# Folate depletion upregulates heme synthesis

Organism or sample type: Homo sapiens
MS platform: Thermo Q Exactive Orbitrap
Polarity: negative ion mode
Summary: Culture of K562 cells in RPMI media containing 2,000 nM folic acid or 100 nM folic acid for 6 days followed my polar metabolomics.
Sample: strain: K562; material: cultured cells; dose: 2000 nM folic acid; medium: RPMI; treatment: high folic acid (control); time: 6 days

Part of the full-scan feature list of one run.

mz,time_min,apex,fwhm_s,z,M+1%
211.971,11.85,1.1e5,11,-,-
272.088,11.85,9.5e4,13,-,-
328.927,11.85,9.5e4,10,-,-
192.961,11.85,8.9e4,13,-,-
304.996,11.85,8.4e4,9,-,-
232.014,11.85,8.4e4,9,-,-
433.042,11.85,8.2e4,11,-,-
366.927,11.87,1.6e5,12,1,19
376.894,11.87,1.3e5,8,-,-
566.027,11.87,1.3e5,9,2,40
299.916,11.87,9.9e4,7,1,20
334.022,11.87,9.7e4,9,1,36
144.945,11.89,6.1e5,13,-,-
213.015,11.89,3.9e5,13,-,-
261.072,11.89,3.6e5,13,1,9
110.970,11.89,2.4e5,13,-,-
132.995,11.89,1.8e5,13,-,-
289.949,11.89,1.6e5,12,1,25
138.987,11.89,1.6e5,13,-,-
290.946,11.89,1.3e5,10,-,-
306.925,11.89,1.3e5,8,-,-
558.038,11.89,1.2e5,10,2,37
229.046,11.89,1.0e5,14,-,-
125.035,11.89,9.5e4,15,-,-
242.030,11.89,9.4e4,13,-,-
204.980,11.89,9.1e4,9,-,-
198.954,11.89,8.7e4,15,-,-
247.057,11.91,2.2e5,11,-,-
454.074,11.91,1.5e5,13,1,23
309.046,11.93,7.5e5,14,1,10
610.906,11.93,3.9e5,10,1,13
496.988,11.93,3.3e5,14,1,14
594.926,11.93,2.7e5,8,1,27
319.031,11.93,1.2e5,14,-,-
370.042,11.93,1.2e5,31,1,17
482.932,11.93,9.6e4,12,-,-
272.928,11.93,8.0e4,8,-,-
632.888,11.95,8.8e4,10,-,-
323.029,11.96,3.5e5,13,1,8
501.934,11.96,3.4e5,10,1,9
493.945,11.96,2.8e5,11,2,30
392.903,11.96,2.2e5,13,1,17
111.020,11.96,1.7e5,17,-,-
472.977,11.96,1.4e5,13,-,-
252.960,11.96,1.2e5,14,-,-
338.005,11.96,1.1e5,33,-,-
160.025,11.96,1.1e5,28,-,-
158.925,11.96,1.1e5,15,-,-
259.950,11.96,9.6e4,11,-,-
214.036,11.96,9.0e4,15,-,-
315.047,11.96,8.8e4,13,-,-
326.052,11.98,1.2e5,16,-,-
204.015,12.00,7.7e5,13,1,6
361.041,12.00,6.5e5,13,1,13
78.959,12.00,4.2e5,7,-,-
442.017,12.00,3.9e5,15,1,13
368.026,12.00,2.6e5,12,-,-
371.062,12.00,1.9e5,12,1,13
316.031,12.00,1.8e5,14,1,11
284.041,12.00,1.2e5,15,-,-
512.925,12.00,1.2e5,10,-,-
235.009,12.00,1.1e5,12,-,-
359.989,12.00,1.0e5,16,-,-
247.046,12.00,9.8e4,8,-,-
416.014,12.02,3.1e5,8,1,14
372.985,12.02,2.1e5,8,-,-
403.999,12.02,1.5e5,13,-,-
407.014,12.02,1.0e5,9,-,-
542.890,12.02,8.5e4,14,-,-
318.046,12.04,2.5e5,16,1,12
307.031,12.04,2.3e5,17,1,15
282.953,12.04,2.2e5,12,-,-
364.982,12.04,1.5e5,11,1,12
404.999,12.04,1.4e5,10,-,-
347.025,12.04,1.3e5,13,1,17
264.942,12.04,1.2e5,9,-,-
304.982,12.06,1.5e5,10,-,-
196.923,12.07,2.8e5,11,-,-
98.956,12.07,2.5e5,11,-,-
152.917,12.07,1.1e5,13,-,-
138.970,12.07,1.1e5,13,-,-
860.909,12.07,1.1e5,15,-,-
211.001,12.07,9.1e4,17,-,-
174.937,12.07,8.4e4,11,-,-
436.956,12.09,4.6e5,10,1,9
343.993,12.09,9.1e4,9,-,-
168.991,12.11,7.3e5,17,2,10
290.967,12.11,6.3e5,13,1,5
360.971,12.11,5.3e5,25,1,7
259.022,12.11,4.5e5,16,1,9
78.959,12.11,3.9e5,13,-,-
246.025,12.11,2.8e5,11,-,-
678.988,12.11,2.3e5,12,1,19
376.935,12.11,2.2e5,15,-,-
458.937,12.11,2.0e5,9,-,-
288.987,12.11,1.9e5,9,-,-
85.029,12.11,1.9e5,15,-,-
191.027,12.11,1.5e5,17,-,-
118.942,12.11,1.5e5,13,-,-
154.014,12.11,1.2e5,28,-,-
